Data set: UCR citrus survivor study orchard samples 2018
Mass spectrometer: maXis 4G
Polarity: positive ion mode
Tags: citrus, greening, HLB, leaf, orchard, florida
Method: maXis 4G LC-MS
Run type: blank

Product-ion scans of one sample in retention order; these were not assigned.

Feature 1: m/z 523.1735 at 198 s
strong (>30%): 265.0833 267.0981 281.0803
medium (5-30%): 132.9862 175.0379 229.0840 266.0870 282.0885 299.0874 371.1029 379.1315 387.1136 411.1391 498.4885
weak (<5%): 227.0706 259.0917 268.1022 281.0374 301.0892 362.1501 401.1124 406.6677 410.1117 416.1219 420.1393 458.1796 507.4948 521.1281

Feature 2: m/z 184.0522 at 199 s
strong (>30%): 141.9582 152.0339 161.0358 170.0416
medium (5-30%): 77.0404 80.9907 84.9532 97.0632 97.9682 107.0488 113.9615 121.0678 128.9372 130.9633 131.9598 134.0210 137.0361 137.0596 139.0545 142.0269 155.0839 159.9753 172.0226 178.0579 179.0010 179.0459 181.0142 182.0473

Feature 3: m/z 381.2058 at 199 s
strong (>30%): 229.0885 257.0838 313.1454 314.1470 371.1042
medium (5-30%): 84.9585 159.0447 171.0472 175.0397 179.0417 211.0488 215.0368 215.0744 216.0382 217.0500 243.0628 258.0883 264.0744 266.8045 267.0385 269.0741 271.0961 272.1056 274.0647 304.0560 372.1107 379.0721 381.2065

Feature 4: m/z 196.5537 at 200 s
strong (>30%): 143.0256 152.0283 161.0361 170.0430 179.0472 182.0540 193.0581
medium (5-30%): 81.0347 110.0200 112.0228 120.9740 124.0338 128.0648 135.0476 139.0374 150.0252 155.0321 155.0889 156.9601 162.0385 164.0461 171.0439 176.0352 183.0802 184.0526 185.0440 185.0639 186.0651

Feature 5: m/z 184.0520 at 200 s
strong (>30%): 143.0243 161.0345 170.0408 182.0506
medium (5-30%): 81.0691 95.0822 96.9957 101.9779 106.0246 113.9628 115.9400 121.0721 124.0424 134.0220 147.0153 151.0372 152.0317 157.0690 159.9616 161.0939 162.0363 164.0365 172.0306 173.0451 178.0506 179.0474 179.1036 184.0535

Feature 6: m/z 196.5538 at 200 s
strong (>30%): 152.0297 161.0357 170.0408
medium (5-30%): 131.9496 133.0420 134.0171 143.0261 147.0329 150.0172 152.1687 155.0819 164.0374 165.0738 171.0445 171.9712 173.0438 175.0473 178.1566 179.0444 182.0527 184.0562 190.1139 193.0547
weak (<5%): 105.0152 135.0244 170.0684 174.1088 183.0531

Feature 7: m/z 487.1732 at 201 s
strong (>30%): 259.0963
medium (5-30%): 229.0497 229.0859 260.0987
weak (<5%): 189.0529 201.0547 205.0462 213.0530 217.0471 227.0688 228.0768 230.0559 230.0892 243.0581 243.1049 244.0744 245.1127 261.1061 261.1826 267.0373 275.0721 281.0790 371.0955 374.1335 377.0848 380.1276 386.1057 395.1124

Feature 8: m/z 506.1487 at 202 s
strong (>30%): 251.0697 259.0965 281.0781
medium (5-30%): 229.0851 252.0699 260.0985 269.0740 282.0824 299.0884
weak (<5%): 181.0836 205.0464 213.0540 214.0605 227.0689 229.0511 230.0573 230.0899 231.1002 234.9650 244.0775 265.0836 267.1045 281.1270 300.0869 372.1169 401.1095 468.9171 506.1507

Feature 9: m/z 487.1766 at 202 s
strong (>30%): 259.0965
medium (5-30%): 189.0560 227.0686 229.0473 229.0855 243.1018 260.1011
weak (<5%): 173.0602 175.0397 177.0479 205.0486 211.0743 213.0585 214.0613 217.0509 228.0781 230.0516 230.0963 231.1030 244.0719 257.0744 261.1151 272.0656 281.0740 285.0420 370.0846 377.0967 386.1143

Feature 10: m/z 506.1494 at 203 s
strong (>30%): 251.0685 281.0789
medium (5-30%): 229.0818 259.0957 265.0853 269.0751 282.0799 299.0904
weak (<5%): 187.0360 189.0101 189.0486 211.0763 227.0690 229.0498 230.0897 252.0701 260.1018 267.0970 280.1216 287.0267 289.0805 296.0710 300.0899 347.2409 361.0580 379.2113 386.1202 401.1157

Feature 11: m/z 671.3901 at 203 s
strong (>30%): 345.2427 349.1418
medium (5-30%): 81.0312 163.1496 243.1698 327.1608 346.2445 350.1469
weak (<5%): 121.1017 125.0563 183.1012 281.0784 332.9540 337.1232 339.1183 351.1456 359.0752 379.2233 401.1184 403.1138 415.7847 426.1428 441.1489 441.3244 450.1584 471.6660 659.2071 669.1973

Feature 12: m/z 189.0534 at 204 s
strong (>30%): 84.9599 111.0766 131.0514 144.0430 161.0187 165.0556 175.0612 176.0433 189.0530
medium (5-30%): 105.9455 162.0610 167.9615 167.9783

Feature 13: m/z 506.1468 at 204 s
strong (>30%): 251.0676 259.0966 281.0779
medium (5-30%): 229.0864 260.0993 269.0789 282.0800 299.0901 401.1133
weak (<5%): 109.0629 163.1466 217.0498 227.0685 229.0504 230.0882 244.0826 245.1179 252.0740 265.0877 266.0869 270.0836 277.1443 280.1227 287.0801 300.0882 313.0482 371.0948 506.1444

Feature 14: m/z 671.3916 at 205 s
strong (>30%): 345.2407 349.1409
medium (5-30%): 81.0298 125.0560 243.1697 346.2424 350.1464
weak (<5%): 135.1216 163.1448 164.1486 179.0633 203.1773 215.0660 228.9945 230.0915 241.0857 244.1796 245.1833 250.0255 321.1150 331.1102 346.1946 438.1630 440.1570 441.1457 443.6504 478.7550 612.3479

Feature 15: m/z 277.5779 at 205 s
strong (>30%): 259.0957 266.0702 275.0862
medium (5-30%): 116.0000 143.0265 161.0320 165.0748 175.0397 187.0344 197.0261 198.0245 199.0776 200.0820 213.0508 218.1882 221.1501 226.0635 227.0699 228.0733 229.0462 229.0691 248.1346 257.0473 259.1457 265.0509 267.0363 271.0308 273.0131

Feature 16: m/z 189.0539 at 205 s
strong (>30%): 177.0547 189.0519
medium (5-30%): 97.9655 103.0505 111.0766 144.0504 146.0573 147.0650 153.0477 155.0862 165.0200 167.0239 175.0667 185.0448

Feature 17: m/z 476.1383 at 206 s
strong (>30%): 251.0691
medium (5-30%): 229.0878 230.0907 245.1133 252.0723 269.0776 371.1055
weak (<5%): 185.0571 189.0567 196.0537 201.0586 208.0297 213.0592 217.1283 231.0905 243.0915 250.9906 259.0956 266.0692 270.0778 272.0053 275.0763 303.0562 305.7021 372.1166 380.1029 382.1064 446.1797

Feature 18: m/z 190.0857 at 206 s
strong (>30%): 190.0879
medium (5-30%): 74.9767 84.9572 95.0841 103.0549 131.0679 147.9717 149.9733 150.9463 157.0257 159.0447 167.9731 174.0551 175.0614 176.0422 188.0710
weak (<5%): 122.9691

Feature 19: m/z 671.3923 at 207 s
strong (>30%): 345.2429 349.1417
medium (5-30%): 243.1693 346.2435 350.1450 441.1470
weak (<5%): 107.0849 125.0584 161.1311 163.1480 183.1035 223.0424 244.1796 281.0783 321.1126 327.1593 347.2484 349.0559 351.1429 367.1562 390.1621 404.9919 426.1501 429.1207 459.1187 555.1742 627.1814 649.7570

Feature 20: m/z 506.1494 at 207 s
strong (>30%): 251.0678 259.0966 281.0778
medium (5-30%): 229.0838 252.0687 260.1011 269.0790 282.0841 299.0906
weak (<5%): 121.0999 189.0552 229.0515 230.0950 243.0566 244.1018 245.1110 249.1085 257.0559 265.0824 266.0881 270.0790 280.1335 300.0938 393.1108 401.1108 402.1127 411.1229

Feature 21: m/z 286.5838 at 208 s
strong (>30%): 229.0859 266.0729 275.0721
medium (5-30%): 82.0713 97.0642 123.0767 139.0082 173.0933 183.0495 187.0364 213.0550 214.0644 232.0324 245.0773 248.0536 254.0912 255.0376 257.0681 258.0382 259.0901 266.2497 267.0369 267.1613 269.0827 273.0615 274.0661 277.0756 285.0314

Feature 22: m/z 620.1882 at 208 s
strong (>30%): 143.0841 163.0348 181.1224 229.0856 241.0994 243.0685 263.0667 271.0886 286.1147 329.9534 346.2351 349.0651 362.2148 371.1060 384.0979 386.0839 393.9663 401.1151 403.1101 409.0532 410.1197 411.1166 460.2099 506.1440 507.1342 507.6622 516.0017 579.1102

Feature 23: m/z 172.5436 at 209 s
strong (>30%): 84.9592 122.0200 132.0011 150.0125 152.0292 161.0330 170.0422
medium (5-30%): 86.9710 94.9467 97.1142 117.0619 128.9508 134.0280 144.0342 144.9699 147.0465 151.1903 155.1048 157.0722 160.0439

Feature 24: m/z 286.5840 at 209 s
strong (>30%): 229.0868
medium (5-30%): 128.0613 134.0215 147.0376 155.0834 161.0661 170.0406 173.0961 219.0750 220.8820 230.0439 248.0664 257.0652 257.7482 259.0601 266.0691 267.0237 271.0840 275.0768 278.0527 285.0502
weak (<5%): 171.1043 175.0388 243.0611 259.1028 265.0028 274.0671 283.0965

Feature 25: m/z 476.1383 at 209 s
strong (>30%): 229.0863 251.0688
medium (5-30%): 230.0874 252.0665 269.0790 371.1010
weak (<5%): 175.0388 189.0568 201.0550 213.0533 214.0503 227.0515 229.0004 237.1151 245.1152 246.1232 247.0840 251.0115 257.0695 258.9127 266.0704 270.0862 275.0740 292.0989 339.1591 371.2526 372.1049 380.1052

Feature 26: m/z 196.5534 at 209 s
strong (>30%): 134.0190 143.0247 161.0363 170.0399 179.0452 193.0550
medium (5-30%): 78.9828 89.0567 93.0679 97.0616 115.0292 123.0277 124.0363 129.0251 133.0411 139.9834 152.0298 152.1027 160.9809 163.0883 168.1312 172.0365 173.0395 179.0708 182.0477 185.0478 191.0536 195.0214

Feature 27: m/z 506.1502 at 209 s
strong (>30%): 251.0677 259.0962 281.0795
medium (5-30%): 229.0854 252.0747 260.1019 269.0789 282.0825 299.0900
weak (<5%): 175.0314 184.0527 189.0520 217.0480 227.0393 230.0657 230.0863 243.0618 250.9840 252.0486 265.0854 266.0873 267.0616 267.1022 290.0770 300.0917 366.0948 401.1081 402.1174

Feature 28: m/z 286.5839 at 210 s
strong (>30%): 229.0872 248.0588 275.0740
medium (5-30%): 120.0039 129.0695 131.1632 139.0722 153.0742 158.9606 159.0042 159.0292 160.0764 171.9791 181.0332 188.0382 201.0901 212.9863 213.0529 226.0494 227.0712 230.0861 233.0672 260.1082 264.0288 266.0626 268.0358 272.0518 274.0718

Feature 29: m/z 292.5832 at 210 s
strong (>30%): 251.0671
medium (5-30%): 252.0706 269.0758 281.0741 290.0799
weak (<5%): 173.0612 198.0540 198.0697 203.0837 208.2274 229.0918 230.2522 250.9967 253.0769 259.0963 263.0189 263.0645 272.0688 277.0720 277.1531 289.1036 289.2834 291.0763

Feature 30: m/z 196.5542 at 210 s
strong (>30%): 152.0293 161.0340 170.0421 182.0527
medium (5-30%): 107.0158 128.0621 129.0709 133.0399 134.0189 143.0288 151.0737 162.0350 173.0448 179.0432 180.7957 184.0519 185.0564 193.0554
weak (<5%): 115.0563 123.0412 124.0383 140.0137 161.0092 165.0265 175.0462 176.0400 183.0790 194.0548

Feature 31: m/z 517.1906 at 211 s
strong (>30%): 259.0964
medium (5-30%): 227.0706 231.0629 243.1035 260.0998
weak (<5%): 198.0678 205.0482 213.0560 217.0535 226.0591 228.0732 229.0508 231.1028 243.0677 244.1041 245.1196 258.0520 261.1051 261.1822 273.0602 286.1166 374.1388 377.3062 397.1285 400.0910 401.1005 401.4019 410.6727

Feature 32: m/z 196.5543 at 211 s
strong (>30%): 152.0311 161.0360 170.0410 179.0475 193.0587
medium (5-30%): 97.0676 121.0219 124.0339 129.0689 134.0202 143.0240 155.0858 157.0610 165.0074 173.0458 175.0490 182.0488 183.0867 184.0497 184.1909 186.0660
weak (<5%): 90.0611 108.0824 111.8612 131.9947 149.0251 164.0424 191.0540

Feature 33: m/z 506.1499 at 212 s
strong (>30%): 251.0673 259.0962 281.0789
medium (5-30%): 229.0845 252.0694 269.0787 282.0829 299.0875
weak (<5%): 124.9551 201.0541 213.0513 217.0532 217.0827 227.0642 229.0490 245.1216 259.0598 260.0968 261.1010 265.0150 265.0824 270.0907 280.1359 285.1390 386.1104 387.1236 401.1147 410.1249

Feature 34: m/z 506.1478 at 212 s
strong (>30%): 251.0686 281.0786
medium (5-30%): 229.0857 259.0952 260.0991 269.0779 282.0797 299.0898
weak (<5%): 177.0520 181.0746 189.0552 193.0419 203.0281 213.0539 229.0542 251.0250 252.0694 264.0673 265.0836 267.1007 270.0783 277.1422 280.1276 280.9919 392.1212 395.1069 401.1155 402.1167

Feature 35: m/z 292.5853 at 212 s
strong (>30%): 251.0691
medium (5-30%): 252.0696 269.0849
weak (<5%): 107.0461 125.0578 134.0979 141.0246 155.0701 165.0676 181.1363 218.0622 227.0547 229.0899 232.0547 237.0489 237.1093 251.0219 257.0623 261.9658 270.0801 272.0444 272.0706 274.0689 277.0378 281.0798 285.0384 289.0591 290.0789

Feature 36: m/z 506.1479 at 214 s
strong (>30%): 251.0673 281.0790
medium (5-30%): 229.0854 252.0728 259.0980 260.0998 265.0831 269.0781 282.0795 299.0897
weak (<5%): 169.0630 189.0511 201.0559 227.0669 229.0491 230.0942 244.0724 263.0716 267.0980 270.0831 272.0695 281.0183 296.0805 300.0875 371.1123 388.1326 401.1187 427.1500

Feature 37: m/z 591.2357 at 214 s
strong (>30%): 349.1443 350.1397
medium (5-30%): 81.0296 163.1451 211.0718 217.0502 219.0160 243.1738 244.1781 248.0559 257.0691 265.0874 266.0638 266.0864 267.0365 275.0733 281.0798 321.1061 337.1082 345.2448 348.0098 350.1802 362.1001 371.1046 372.1115 412.0737 476.1376 477.1483

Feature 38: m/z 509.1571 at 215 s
strong (>30%): 251.0679 281.0784
medium (5-30%): 252.0728 269.0770 282.0824 299.0909
weak (<5%): 259.0941 265.0833 267.0981 282.0007 300.0941 401.1144

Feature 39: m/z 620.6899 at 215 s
strong (>30%): 163.1435 257.0623 259.0971 263.0649 269.9306 281.0805 295.1521 365.1201 383.1271 401.1205 402.1301 410.9948 411.1112 495.5967 506.1618 506.6506 509.1823 539.9998
medium (5-30%): 168.0531 176.0480 183.0944 229.0821 243.0739 255.0542 262.0535 272.0693 297.0446 392.1202

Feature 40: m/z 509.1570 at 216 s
strong (>30%): 251.0676 281.0787
medium (5-30%): 252.0706 265.0823 269.0802 282.0819 299.0884
weak (<5%): 253.1082 259.0950 260.1030 267.0994 270.0856 281.1354 283.0874 300.0946 322.0983 329.0301 386.1123 395.1222 401.1110 402.1129 491.1424

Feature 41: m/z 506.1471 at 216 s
strong (>30%): 251.0677 281.0797
medium (5-30%): 229.0872 252.0728 259.0956 260.0992 269.0811 282.0840 299.0883
weak (<5%): 227.0703 230.0885 245.1171 253.0158 261.0940 265.0833 267.0975 275.1632 278.0680 280.1322 285.0409 290.0909 298.0779 300.0854 385.0929 395.1180 400.0910 401.1111 410.1203

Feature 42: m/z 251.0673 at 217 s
strong (>30%): 251.0671
medium (5-30%): 137.0592 177.0550 195.0709
weak (<5%): 133.9676 155.0691 158.1085 182.9949 187.0280 193.0114 205.0489 217.1587 242.0617 248.1933

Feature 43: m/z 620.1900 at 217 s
strong (>30%): 184.0341 206.0534 212.0844 229.0931 235.0058 245.1114 271.9211 297.0829 303.0496 343.1513 353.0658 357.0164 361.2247 367.0576 373.1654 386.1086 393.2875 393.9633 395.1148 401.1053 402.0828 408.0806 485.1843 491.1434 506.1565 528.5657 540.0067 592.1532

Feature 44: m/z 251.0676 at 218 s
strong (>30%): 251.0694
medium (5-30%): 137.0570 146.0075 158.9134 195.0767 204.0536 223.0762 234.1427 249.1136
weak (<5%): 84.9549 111.9851 114.9917 134.0184 159.1054 181.0670 203.0193 216.9493 218.0759 225.0477

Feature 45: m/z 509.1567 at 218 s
strong (>30%): 251.0675 281.0783
medium (5-30%): 269.0786 282.0810 299.0889
weak (<5%): 252.0738 265.0838 270.0863 283.0795 300.0963 322.1082 371.1010 395.1159

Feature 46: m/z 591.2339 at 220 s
strong (>30%): 349.1414 350.1465 371.1011
medium (5-30%): 81.0307 201.2125 211.0676 229.0793 243.1728 248.0640 265.0584 265.0812 266.0737 267.0982 269.1334 281.0727 306.1069 345.2384 346.2394 348.0973 349.0978 349.8764 360.9449 361.2350 365.1004 372.1055 380.1111 476.1305 476.1581

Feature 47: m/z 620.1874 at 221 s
strong (>30%): 84.9594 134.0910 201.0573 203.1792 209.9491 229.9556 247.0706 259.0925 263.0658 273.0683 274.0718 275.0542 285.0046 290.0818 295.1537 297.0459 297.1431 395.1750 396.6862 401.1151 410.1393 465.1707 487.1727 506.1515 506.6605 540.0054 541.0070 601.4254

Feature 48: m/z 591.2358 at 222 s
strong (>30%): 349.1403 371.1019
medium (5-30%): 81.0294 125.0573 229.0897 243.1711 248.0582 259.0920 265.0811 266.0696 331.2261 337.1063 338.1119 345.2424 346.2439 350.1467 362.0995 476.1338
weak (<5%): 107.0866 211.0746 243.0664 302.0876 332.2330 350.1089 357.0393 372.1092 547.1397 560.1954

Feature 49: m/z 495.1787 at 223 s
strong (>30%): 251.0681 265.0837
medium (5-30%): 95.0857 266.0860 267.1019 268.1074 285.0475 380.1084 387.1139
weak (<5%): 127.0413 215.0332 217.0553 229.0846 242.0780 250.9605 261.1063 269.0784 269.1432 270.0853 273.0518 274.0969 283.0902 303.0483 304.9749 345.2403 378.1061 393.1187 401.0998

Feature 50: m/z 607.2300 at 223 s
strong (>30%): 349.1411
medium (5-30%): 281.0814 345.2419 346.2462 350.1466 386.1104
weak (<5%): 81.0301 125.0580 243.1700 244.1701 275.0676 290.0807 299.0879 317.0351 347.2467 349.0694 351.1436 377.1021 491.1403 492.1446

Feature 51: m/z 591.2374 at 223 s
strong (>30%): 349.1407 371.1025
medium (5-30%): 90.9815 143.0786 149.0122 203.1852 229.0928 243.1606 257.0698 257.2718 265.0843 266.0710 267.0838 267.1603 331.9975 333.1007 337.1110 345.2401 346.2467 350.1456 362.1055 380.1064 453.0959 476.1568 476.6520
weak (<5%): 270.2025 337.1724 412.1324
